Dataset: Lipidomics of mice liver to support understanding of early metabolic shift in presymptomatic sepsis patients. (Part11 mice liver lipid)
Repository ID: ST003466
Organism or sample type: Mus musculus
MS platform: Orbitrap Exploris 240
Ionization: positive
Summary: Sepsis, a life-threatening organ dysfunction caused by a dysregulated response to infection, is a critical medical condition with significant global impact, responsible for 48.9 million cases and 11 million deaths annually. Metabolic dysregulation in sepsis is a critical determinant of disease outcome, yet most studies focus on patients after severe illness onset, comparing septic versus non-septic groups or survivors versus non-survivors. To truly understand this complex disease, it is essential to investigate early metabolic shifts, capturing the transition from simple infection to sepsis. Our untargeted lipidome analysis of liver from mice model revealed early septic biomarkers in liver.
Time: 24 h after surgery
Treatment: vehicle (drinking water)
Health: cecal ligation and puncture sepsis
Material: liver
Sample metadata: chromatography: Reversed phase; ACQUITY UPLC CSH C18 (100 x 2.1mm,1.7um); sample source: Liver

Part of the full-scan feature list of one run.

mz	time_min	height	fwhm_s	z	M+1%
888.070	9.03	5.7e5	10	-	-
1273.882	9.03	5.2e5	7	2	80
955.553	9.03	4.8e5	8	-	-
987.543	9.03	4.8e5	11	-	-
976.526	9.03	4.2e5	9	-	-
992.561	9.03	4.2e5	11	-	-
927.253	9.03	4.0e5	11	-	-
847.095	9.03	4.0e5	5	-	-
733.613	9.03	3.9e5	9	-	-
776.520	9.03	3.7e5	9	-	-
883.053	9.03	3.5e5	5	-	-
809.586	9.03	2.6e5	12	-	-
891.210	9.04	3.7e5	7	-	-
940.543	9.04	3.6e5	9	-	-
970.514	9.04	2.9e5	7	-	-
806.569	9.05	8.7e5	11	-	-
792.553	9.05	6.5e5	9	1	50
1046.202	9.05	3.6e5	13	-	-
902.574	9.05	3.3e5	9	-	-
730.536	9.05	2.5e5	7	-	-
941.558	9.06	7.7e5	10	1	46
928.252	9.06	4.2e5	7	-	-
804.058	9.06	2.4e5	6	-	-
570.457	9.06	1.9e5	19	-	-
737.578	9.07	8.0e5	11	-	-
772.526	9.07	6.3e5	7	-	-
482.405	9.07	2.7e5	23	-	-
768.554	9.08	1.2e6	11	1	60
274.274	9.08	2.3e5	20	-	-
484.384	9.08	1.8e5	22	-	-
882.599	9.09	4.5e5	9	1	71
236.168	9.09	2.1e5	9	-	-
543.340	9.09	1.3e5	3	-	-
731.542	9.11	2.0e5	3	-	-
824.538	9.11	1.5e5	5	-	-
565.354	9.11	1.2e5	15	-	-
840.574	9.12	3.0e5	7	-	-
773.528	9.12	2.1e5	5	-	-
223.064	9.12	1.7e5	17	-	-
643.485	9.12	1.5e5	4	-	-
616.463	9.12	1.4e5	18	-	-
239.149	9.12	1.3e5	17	-	-
734.637	9.14	1.3e5	7	-	-
214.918	9.15	2.6e5	32	-	-
818.523	9.15	2.0e5	8	1	54
338.342	9.15	1.6e5	15	-	-
546.488	9.17	4.7e5	8	1	43
473.399	9.17	2.6e5	9	1	37
350.892	9.17	2.2e5	17	-	-
532.473	9.17	2.2e5	8	1	34
518.457	9.18	6.2e5	7	1	39
490.426	9.18	5.9e5	9	1	34
770.606	9.18	5.1e5	13	-	-
288.922	9.21	2.8e5	18	-	-
771.609	9.22	2.2e5	16	-	-
582.457	9.22	1.5e5	10	-	-
220.935	9.22	1.2e5	17	-	-
581.455	9.25	3.1e5	12	-	-
594.243	9.25	1.5e5	9	1	48
1194.817	9.27	3.1e5	9	-	-
1222.849	9.27	1.6e5	7	1	70
523.451	9.27	1.5e5	10	1	47
1216.753	9.28	2.3e5	7	1	54
1195.821	9.31	2.6e5	11	1	43
1215.748	9.32	2.9e5	9	-	-
418.880	9.32	1.3e5	12	-	-
704.516	9.32	1.3e5	5	-	-
432.280	9.32	1.2e5	17	-	-
792.554	9.33	5.4e5	12	-	-
283.175	9.35	1.7e5	20	-	-
496.421	9.35	1.6e5	18	-	-
710.573	9.37	4.1e5	13	-	-
823.606	9.37	1.6e5	3	-	-
700.526	9.38	5.1e5	7	1	63
793.556	9.38	3.5e5	10	-	-
776.568	9.38	2.4e5	6	-	-
834.220	9.38	2.3e5	7	-	-
918.549	9.39	5.4e5	10	-	-
945.545	9.39	5.3e5	10	-	-
704.474	9.39	4.2e5	12	-	-
881.539	9.40	4.5e5	9	-	-
814.554	9.40	4.3e5	10	-	-
781.561	9.40	2.4e5	7	-	-
1230.814	9.40	2.1e5	9	-	-
1104.172	9.40	2.0e5	11	-	-
399.770	9.41	8.7e5	9	2	50
785.579	9.41	7.2e5	10	-	-
980.514	9.41	4.9e5	12	1	51
994.527	9.41	4.3e5	9	-	-
1162.355	9.41	4.2e5	8	2	141
790.555	9.41	3.9e5	8	-	-
841.528	9.41	3.9e5	10	-	-
932.519	9.41	3.8e5	9	-	-
808.536	9.41	3.1e5	8	-	-
228.105	9.41	2.1e5	22	-	-
771.576	9.43	1.3e6	7	2	95
944.539	9.43	1.2e6	10	-	-
682.542	9.43	1.1e6	10	1	61
1151.862	9.43	9.0e5	6	1	48
867.542	9.43	7.8e5	10	-	-
